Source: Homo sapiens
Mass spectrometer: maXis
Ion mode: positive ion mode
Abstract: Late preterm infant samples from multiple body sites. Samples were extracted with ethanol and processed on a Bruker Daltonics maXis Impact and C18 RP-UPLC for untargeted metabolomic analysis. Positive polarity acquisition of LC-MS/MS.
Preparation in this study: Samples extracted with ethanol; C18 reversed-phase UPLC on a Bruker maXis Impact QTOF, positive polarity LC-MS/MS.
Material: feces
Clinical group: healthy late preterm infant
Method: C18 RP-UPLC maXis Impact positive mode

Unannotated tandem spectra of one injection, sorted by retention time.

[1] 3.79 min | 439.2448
strong (>30%): 89.0597 133.0840 233.0747 437.2387
medium (5-30%): 102.0669 105.0323 177.1085 231.0947 301.0910 437.1704

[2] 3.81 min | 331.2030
strong (>30%): 149.0567 331.2027
medium (5-30%): 105.0315 109.0982 125.0941 137.0934 150.0611 255.1105 329.1862
weak (<5%): 153.0853

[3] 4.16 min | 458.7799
strong (>30%): 149.0568 227.1228 233.0731 249.1046 337.0980
medium (5-30%): 288.2111 310.2306 315.1176 351.2090 367.2034

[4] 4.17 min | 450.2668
strong (>30%): 89.0572 121.0618 133.0847 189.1090 227.1219 245.1313 249.1098 299.1327 335.1383 433.2486

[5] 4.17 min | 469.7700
strong (>30%): 467.2469 468.2556
medium (5-30%): 125.0934 139.0732 161.0941 163.1085 209.1140 227.1236 299.1342 468.2226

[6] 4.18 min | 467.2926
strong (>30%): 133.0829 465.2363 465.2686
medium (5-30%): 89.0581 149.0926 167.0665 177.1073 189.1177 227.1225 464.2454

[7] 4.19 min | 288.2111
strong (>30%): 85.0276
medium (5-30%): 144.0981 229.1398 288.2106
weak (<5%): 86.0304 127.1100

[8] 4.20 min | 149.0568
strong (>30%): 105.0332
medium (5-30%): 77.0392 95.0473 106.0378 149.0570
weak (<5%): 91.0546

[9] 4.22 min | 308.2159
strong (>30%): 290.2055 308.2158
medium (5-30%): 179.1266 262.2111 291.2087
weak (<5%): 122.0578 123.0661 136.0733 192.1338 263.2150

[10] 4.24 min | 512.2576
strong (>30%): 126.0193 209.1277 333.2144 337.2450 355.2540 462.2592
medium (5-30%): 208.0602 334.2189 351.2252 480.2670

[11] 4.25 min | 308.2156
strong (>30%): 290.2055 308.2158
medium (5-30%): 136.0730 179.1269 262.2110 291.2090
weak (<5%): 122.0578 123.0650 178.1191 192.1342

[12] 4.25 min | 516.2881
strong (>30%): 126.0199 337.2458 355.2560 462.2575 480.2686
medium (5-30%): 159.1138 161.1288 319.2344 463.2608 481.2722

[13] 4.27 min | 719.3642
strong (>30%): 126.0525 204.0826
medium (5-30%): 138.0518 168.0621 186.0723 205.0861
weak (<5%): 84.0436 127.0556 144.0627 462.2578

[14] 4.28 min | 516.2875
strong (>30%): 89.0596 126.0186 133.0840 215.1243 337.2451 462.2595
medium (5-30%): 125.0937 153.0885 355.2539 480.2731

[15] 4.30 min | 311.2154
strong (>30%): 85.0275 105.0318 107.0836 123.0773 125.0579 125.0934 149.0574 149.0926
medium (5-30%): 151.1090 189.1228

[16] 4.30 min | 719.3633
strong (>30%): 126.0524 204.0823
medium (5-30%): 138.0521 168.0618 186.0723 205.0858
weak (<5%): 144.0620 299.1311 462.2575 587.1942

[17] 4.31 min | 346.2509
strong (>30%): 123.0782 125.0934 127.1093 131.0832 149.0931 165.1239 207.1336 211.1659 275.1947 293.2050

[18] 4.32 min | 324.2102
strong (>30%): 306.2006 324.2107
medium (5-30%): 93.0686 107.0465 119.0841 121.0984 138.0526 149.0574 195.1205 307.2021

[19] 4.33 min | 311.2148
strong (>30%): 105.0321 149.0565
medium (5-30%): 107.0840 123.0783 125.0572 127.1099 145.0468 149.0931 163.1076 209.1136

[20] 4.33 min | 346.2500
strong (>30%): 105.0310 123.0780 125.0946 127.1098 131.0828 149.0929 155.1033 193.1547 211.1645 275.1957

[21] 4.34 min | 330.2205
strong (>30%): 125.0576 149.0566 209.1129
medium (5-30%): 105.0319 127.1090 163.1093 181.1185 191.1022 210.1158 295.1847

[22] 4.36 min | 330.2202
strong (>30%): 149.0561 209.1126
medium (5-30%): 105.0327 125.0578 127.1087 150.0601 163.1072 181.1167 191.1023 277.0884

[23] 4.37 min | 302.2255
strong (>30%): 85.0276
medium (5-30%): 93.0700 109.0996 125.0913 144.0993 243.1539 277.0903 302.2267
weak (<5%): 109.0637 155.1029

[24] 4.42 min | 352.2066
strong (>30%): 316.1846 334.1930 352.2073
medium (5-30%): 125.0576 147.1137 149.0919 167.1026 288.1900 317.1859 350.1941

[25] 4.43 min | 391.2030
strong (>30%): 391.2001
medium (5-30%): 83.0852 86.0955 125.0942 149.0924 157.0835 217.1364 231.1182 245.1345 389.1832

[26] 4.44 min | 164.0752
strong (>30%): 105.0324
medium (5-30%): 77.0384 95.0477 106.0385

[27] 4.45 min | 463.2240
strong (>30%): 133.0983 173.0919 173.1277 269.1836
medium (5-30%): 97.0632 126.0195 145.0982 159.1142 251.1744 463.2266

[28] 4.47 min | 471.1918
strong (>30%): 137.0571 309.1421
medium (5-30%): 161.0568 162.0637 233.0722 235.0698 255.0959 261.1035 267.0971 310.1434

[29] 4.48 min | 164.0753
strong (>30%): 95.0482 105.0328
medium (5-30%): 77.0381 106.0360
weak (<5%): 96.0523

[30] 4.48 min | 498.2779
strong (>30%): 133.0991 145.0983 261.1035 351.1563 381.3056 479.2720 480.2792
medium (5-30%): 159.1133 255.2035 283.2361

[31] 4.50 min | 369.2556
strong (>30%): 367.2019
medium (5-30%): 107.0839 109.0984 119.0835 133.0980 137.0932 147.1150 151.1079 163.1086 277.2099

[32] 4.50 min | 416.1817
strong (>30%): 149.0563
medium (5-30%): 99.0430 105.0313 150.0605 165.1246 193.0798 233.0969 414.3252
weak (<5%): 123.0782 125.0931

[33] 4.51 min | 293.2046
strong (>30%): 97.0998 107.0833 125.0934
medium (5-30%): 81.0685 83.0850 135.0774 153.0877 171.1346 217.1391 227.1218

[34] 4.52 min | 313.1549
strong (>30%): 149.0567 212.1960
medium (5-30%): 105.0316 155.1393 213.1992 313.1548
weak (<5%): 81.0689 95.0829 150.0594 243.1078

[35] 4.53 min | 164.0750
strong (>30%): 95.0480 105.0330
medium (5-30%): 77.0383 106.0371

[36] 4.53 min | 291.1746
strong (>30%): 97.0995 107.0837 125.0935
medium (5-30%): 83.0838 93.0685 135.0777 153.0907 217.1406 227.1238 274.2085

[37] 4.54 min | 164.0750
strong (>30%): 95.0474 105.0331
medium (5-30%): 77.0382 106.0363

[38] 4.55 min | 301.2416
strong (>30%): 84.0800 130.0834
medium (5-30%): 85.0830 95.0838 105.0316 129.0997 131.0852 147.1091 163.0713 238.2104

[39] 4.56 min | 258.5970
strong (>30%): 105.0315 163.0715
medium (5-30%): 106.0345 178.9984 197.0081 215.0173
weak (<5%): 95.0476 160.9883 164.0746 216.0182

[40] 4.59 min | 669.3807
strong (>30%): 126.0522 204.0824
medium (5-30%): 138.0522 165.0860 168.0616 186.0716 205.0856
weak (<5%): 144.0640 299.1300 667.3552

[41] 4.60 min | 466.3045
strong (>30%): 121.0619 180.0975 337.2429 412.2766
medium (5-30%): 159.1127 319.2333 352.2030 355.2552 406.1656 430.2842

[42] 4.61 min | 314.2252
strong (>30%): 105.0315 149.0560
medium (5-30%): 85.0272 144.0986 150.0591 157.0446 209.0530 255.1513 314.2244
weak (<5%): 106.0341

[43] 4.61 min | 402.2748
strong (>30%): 155.1394 163.1446 402.2751
medium (5-30%): 81.0693 95.0846 107.0833 121.0988 125.0919 137.1291 199.1660

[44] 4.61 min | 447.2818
strong (>30%): 447.2821
medium (5-30%): 123.0770 125.0935 163.0721 227.1230
weak (<5%): 189.1095 215.0167 245.1365 335.1717 445.2198

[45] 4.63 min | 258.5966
strong (>30%): 105.0316 163.0715 197.0072 215.0168
medium (5-30%): 85.0273 105.0675 144.0994 160.9869 162.1084 178.9969

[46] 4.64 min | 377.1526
strong (>30%): 105.0308 163.0711 197.0071 215.0168 258.0952 295.0789 313.0873
medium (5-30%): 144.0978 178.9963 206.0834

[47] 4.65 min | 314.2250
strong (>30%): 85.0274 149.0563
medium (5-30%): 105.0314 135.1130 144.0988 150.0596 255.1523 314.2249
weak (<5%): 86.0309 153.1227

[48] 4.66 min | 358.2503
strong (>30%): 81.0689 95.0839 137.1294 155.1395 358.2505
medium (5-30%): 85.0273 105.0311 138.1333 144.0984 163.0706

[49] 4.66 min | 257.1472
strong (>30%): 105.0315 162.1089 163.0717
medium (5-30%): 85.0269 91.0531 95.0486 105.0680 144.0982 197.0080 215.0174

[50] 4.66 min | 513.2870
strong (>30%): 85.0273 369.1862 387.1968 513.2878
medium (5-30%): 119.0837 130.0827 144.0993 261.1044 333.1989 388.1998

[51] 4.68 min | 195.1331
strong (>30%): 79.0537 81.0694 91.0526 93.0668 95.0836 105.0422 105.0679 107.0828
medium (5-30%): 95.0471 117.0676

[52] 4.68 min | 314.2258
strong (>30%): 85.0273 105.0313 149.0558
medium (5-30%): 93.0686 95.0840 109.0989 133.0971 147.1135 149.1286 314.2239

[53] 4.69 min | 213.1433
strong (>30%): 81.0692 105.0320 149.0559
medium (5-30%): 79.0535 91.0530 93.0688 95.0479 105.0674 107.0827 131.0829

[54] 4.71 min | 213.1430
strong (>30%): 105.0322 149.0562
medium (5-30%): 77.0384 81.0698 91.0534 93.0696 95.0474 105.0678 107.0810 150.0593

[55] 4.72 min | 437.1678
strong (>30%): 377.1476 435.2267 435.2602 437.1668
medium (5-30%): 131.0829 133.0981 175.1078 317.1285 401.2960 417.2502

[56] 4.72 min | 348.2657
strong (>30%): 93.0688 109.0994 125.0940 137.0201 149.0575 155.1035 173.1132 181.0455 247.0779 277.2110

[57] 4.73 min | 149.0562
strong (>30%): 77.0383 95.0476 105.0331
medium (5-30%): 106.0365 149.0568
weak (<5%): 78.0418 79.0552 91.0538

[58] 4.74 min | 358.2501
strong (>30%): 81.0694 95.0842 105.0309 137.1290 155.1395 163.0710 358.2501
medium (5-30%): 85.0263 107.0819 144.0978

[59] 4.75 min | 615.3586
strong (>30%): 385.3005
medium (5-30%): 253.1890 255.2038 349.2790 365.1277 367.2908 386.3046 403.3099 404.3159 412.2754

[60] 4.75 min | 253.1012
strong (>30%): 105.0321 149.0573
medium (5-30%): 87.0430 95.0454 105.0693 106.0360 121.0276 133.0973 152.0684 163.0713

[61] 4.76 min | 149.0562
strong (>30%): 77.0381 95.0478 105.0330
medium (5-30%): 106.0372 149.0582
weak (<5%): 96.0522

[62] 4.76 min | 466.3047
strong (>30%): 319.2341 337.2443 412.2746
medium (5-30%): 158.0778 199.1431 209.1273 213.1583 227.1371 338.2480 413.2779

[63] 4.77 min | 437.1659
strong (>30%): 435.1519
medium (5-30%): 175.1078 235.1266 377.1476 435.2252 435.2593 437.1630
weak (<5%): 133.0974 236.1310 317.1267

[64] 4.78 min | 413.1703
strong (>30%): 149.0560
medium (5-30%): 105.0315 113.0583 147.1121 150.0591 157.0957 159.1130 175.1078 235.1264 337.2448

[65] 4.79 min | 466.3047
strong (>30%): 227.1371 319.2341 337.2444 412.2743
medium (5-30%): 158.0771 199.1426 209.1265 213.1591 338.2487 413.2766

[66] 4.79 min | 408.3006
strong (>30%): 209.1270 213.1580 227.1369 319.2332 337.2444 354.2704
medium (5-30%): 159.1132 199.1431 227.1736 355.2737

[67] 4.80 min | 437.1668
strong (>30%): 435.1517
medium (5-30%): 125.0922 133.0973 175.1076 235.1264 317.1288 377.1471 435.2238 435.2600 437.1628

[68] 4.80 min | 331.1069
strong (>30%): 149.0564
medium (5-30%): 97.0623 105.0316 123.0769 150.0602 245.0648 291.1068 331.1075
weak (<5%): 81.0683 273.0957

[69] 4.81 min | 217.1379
strong (>30%): 79.0536 81.0690 83.0847 97.0993 107.0833 125.0932
medium (5-30%): 91.0526 93.0676 98.1028 135.0765

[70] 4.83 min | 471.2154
strong (>30%): 273.0929 291.1041
medium (5-30%): 245.0632 255.0817 261.1013 263.0730 292.1064 371.2495 415.3091 471.2204

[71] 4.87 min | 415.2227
strong (>30%): 97.0999 125.0932 171.0981 189.1080 227.1212 415.2248
medium (5-30%): 83.0843 107.0838 135.0768 147.1144

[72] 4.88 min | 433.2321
strong (>30%): 125.0930 189.1074 227.1224 245.1322
medium (5-30%): 97.0991 107.0832 171.0972 228.1256 397.2118 415.2227

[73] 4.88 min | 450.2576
strong (>30%): 125.0929 171.0979 189.1072 227.1221 245.1320
medium (5-30%): 97.0995 395.2854 397.2118 415.2204 447.2246

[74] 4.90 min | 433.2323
strong (>30%): 125.0935 189.1072 227.1214 245.1320
medium (5-30%): 97.0990 135.0765 171.0976 175.1079 228.1253 415.2218

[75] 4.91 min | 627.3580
strong (>30%): 381.3051 397.2994 399.3155
medium (5-30%): 363.2952 379.2881 382.3083 398.3020 400.3193 417.3260 624.0191

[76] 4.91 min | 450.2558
strong (>30%): 125.0922 134.0565 150.0505 189.1122 204.0385 216.1321 227.1229 278.1325 447.2289 448.2162

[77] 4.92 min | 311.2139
strong (>30%): 105.0316 149.0555
medium (5-30%): 95.0836 119.0833 121.0981 131.0816 133.0980 149.0934 293.2023 296.2518

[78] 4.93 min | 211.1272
strong (>30%): 105.0317 149.0558
medium (5-30%): 79.0538 95.0474 106.0335 107.0476 150.0587
weak (<5%): 81.0682 91.0541 119.0821

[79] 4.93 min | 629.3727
strong (>30%): 381.3053 399.3159
medium (5-30%): 141.0155 325.2440 363.2948 382.3094 397.2996 400.3185 417.3257 575.3422

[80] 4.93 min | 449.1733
strong (>30%): 124.0836 134.0569 150.0514 204.0387 216.1331 278.1317 449.1731
medium (5-30%): 186.0285 218.1492 225.1069

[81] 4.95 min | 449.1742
strong (>30%): 124.0845 134.0565 150.0514 204.0383 216.1334 278.1316 449.1735
medium (5-30%): 186.0294 218.1478 225.1064

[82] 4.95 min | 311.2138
strong (>30%): 105.0317 149.0555
medium (5-30%): 93.0695 95.0844 107.0832 145.0978 149.0921 165.0876 209.1117 293.2023

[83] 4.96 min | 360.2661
strong (>30%): 85.0273 105.0314 163.0721 360.2653
medium (5-30%): 83.0838 107.0830 121.0962 144.0988 145.0449 283.1856

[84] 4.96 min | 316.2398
strong (>30%): 85.0273 316.2406
medium (5-30%): 105.0311 144.0981 149.0561 155.1393 257.1688
weak (<5%): 86.0304 150.0595 258.1715

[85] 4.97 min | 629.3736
strong (>30%): 381.3055 382.3095 399.3166
medium (5-30%): 141.0150 345.1362 363.2962 400.3207 417.3260 557.3336 575.3441

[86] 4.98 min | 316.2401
strong (>30%): 85.0273
medium (5-30%): 105.0313 144.0979 149.0557 155.1392 257.1684 316.2402
weak (<5%): 86.0308 95.0836

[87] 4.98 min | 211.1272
strong (>30%): 105.0316 149.0563
medium (5-30%): 77.0381 81.0688 83.0489 91.0533 95.0479 105.0684 106.0367 107.0848

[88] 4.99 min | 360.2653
strong (>30%): 85.0280 163.0706 360.2658
medium (5-30%): 105.0324 144.0978 145.0450 149.0576 149.0919 153.0899 283.1833

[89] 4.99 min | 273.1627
strong (>30%): 83.0478 111.0414 135.1134 153.1232 163.1079 181.1184
medium (5-30%): 93.0680 111.0783 145.0971 191.1005

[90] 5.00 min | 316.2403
strong (>30%): 85.0272 149.0561
medium (5-30%): 105.0314 144.0986 150.0590 155.1391 257.1688 316.2398
weak (<5%): 86.0304 95.0835

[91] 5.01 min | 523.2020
strong (>30%): 403.1612 463.1825 523.2032
medium (5-30%): 117.0670 143.0819 201.1216 343.1435 464.1836 521.2976 521.3288

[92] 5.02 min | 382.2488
strong (>30%): 85.0275 232.1114 382.2502
medium (5-30%): 107.0840 109.0991 144.0975 161.1284 163.1451 233.0722 233.1143

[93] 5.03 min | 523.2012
strong (>30%): 403.1624 463.1815 523.2020
medium (5-30%): 117.0665 201.1218 283.1244 343.1411 464.1867 521.2980 521.3268

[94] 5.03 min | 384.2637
strong (>30%): 85.0272 384.2644
medium (5-30%): 93.0684 95.0844 107.0835 144.0980 145.0455 161.1282 163.1446 232.1111

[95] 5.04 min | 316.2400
strong (>30%): 105.0315 149.0562
medium (5-30%): 85.0271 150.0593
weak (<5%): 106.0346 316.2371

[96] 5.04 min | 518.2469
strong (>30%): 117.0675 143.0822 159.1114 183.1117 201.1214 261.1021 463.1829
medium (5-30%): 131.0819 157.0948 403.1594

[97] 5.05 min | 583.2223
strong (>30%): 463.1805 523.2012 583.2207
medium (5-30%): 143.0818 201.1224 343.1424 403.1621 524.2030 580.3369 581.3461

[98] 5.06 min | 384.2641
strong (>30%): 85.0270 163.1432 384.2622
medium (5-30%): 95.0836 107.0838 121.0987 135.1122 144.0977 145.0456 149.0561

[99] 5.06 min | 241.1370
strong (>30%): 105.0314
medium (5-30%): 81.0691 93.0674 95.0837 105.0677 107.0828 135.1131 145.0968 163.0709 163.1070

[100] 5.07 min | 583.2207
strong (>30%): 463.1786 523.2017 583.2211
medium (5-30%): 143.0810 201.1222 343.1411 403.1633 464.1841 524.2033 581.3461

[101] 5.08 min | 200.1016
strong (>30%): 109.0495
medium (5-30%): 80.0490 106.0625 107.0701 108.0421 185.0787 200.1021
weak (<5%): 110.0531 155.0812 167.0689

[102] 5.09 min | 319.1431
strong (>30%): 319.1425
medium (5-30%): 105.0332 149.0564 150.0583 151.0602 197.1092
weak (<5%): 109.0618 135.0798 197.0034 317.1653

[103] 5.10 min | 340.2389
strong (>30%): 85.0270 105.0309 163.0692 340.2389
medium (5-30%): 95.0840 109.0980 133.0970 144.0981 149.0574 298.2271

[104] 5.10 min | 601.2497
strong (>30%): 299.1306
medium (5-30%): 285.1150 300.1345 303.1258
weak (<5%): 243.1063 286.1202 301.1393 365.1284

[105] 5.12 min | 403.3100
strong (>30%): 145.0974 385.2993
medium (5-30%): 159.1127 161.1279 199.1421 213.1577 227.1733 253.1876 367.2904 386.3024

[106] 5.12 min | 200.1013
strong (>30%): 109.0499
medium (5-30%): 80.0490 106.0633 107.0694 108.0422 110.0527 200.1018
weak (<5%): 167.0689 185.0764 198.0869

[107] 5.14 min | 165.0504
strong (>30%): 121.0264
medium (5-30%): 95.0460 105.0326 122.0283 165.0502
weak (<5%): 65.0396 84.9586 93.0311 106.0341 111.0431

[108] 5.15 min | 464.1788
strong (>30%): 149.0560
medium (5-30%): 105.0308 149.0195 150.0596 193.0815
weak (<5%): 150.0252 193.0439 461.2473 461.3115

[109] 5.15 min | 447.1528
strong (>30%): 149.0559
medium (5-30%): 105.0317 149.0197 150.0591 163.0712 229.0622 327.1318 337.0136 393.0753
weak (<5%): 445.2302

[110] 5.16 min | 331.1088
strong (>30%): 121.0255 149.0555 165.0504
medium (5-30%): 105.0312 150.0598 166.0526
weak (<5%): 85.0272 106.0344 122.0274

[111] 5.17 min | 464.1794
strong (>30%): 149.0188 149.0562
medium (5-30%): 89.0585 105.0313 150.0581 193.0800 461.2005 461.2394
weak (<5%): 125.0923 159.1146

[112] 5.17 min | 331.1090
strong (>30%): 121.0251 149.0556 165.0503
medium (5-30%): 85.0271 105.0312 150.0587 166.0527 271.1846
weak (<5%): 84.0806 122.0292

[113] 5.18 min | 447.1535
strong (>30%): 105.0313 149.0198 149.0557 163.0721 229.0613 261.1362 327.1299 337.0150 393.0724 445.2396

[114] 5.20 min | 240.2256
strong (>30%): 105.0316 240.2260
medium (5-30%): 85.0997 95.0829 109.0997 163.0710 183.1706
weak (<5%): 77.0380 95.0467 106.0356

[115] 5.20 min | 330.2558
strong (>30%): 149.0556
medium (5-30%): 84.0792 85.0274 105.0319 121.0258 130.0824 165.0496 330.2558
weak (<5%): 95.0849 150.0602

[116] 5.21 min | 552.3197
strong (>30%): 395.2839 498.2897 516.3002 517.3036 534.3113
medium (5-30%): 201.1588 255.2036 396.2869 535.3129 552.3174

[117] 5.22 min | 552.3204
strong (>30%): 395.2841 498.2894 516.3002 517.3052 534.3095
medium (5-30%): 201.1582 255.2032 396.2875 549.3551 552.3186

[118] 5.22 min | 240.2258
strong (>30%): 105.0320 240.2262
medium (5-30%): 95.0474 95.0834 106.0339 163.0689
weak (<5%): 107.0816 165.0847 183.1702 211.0563
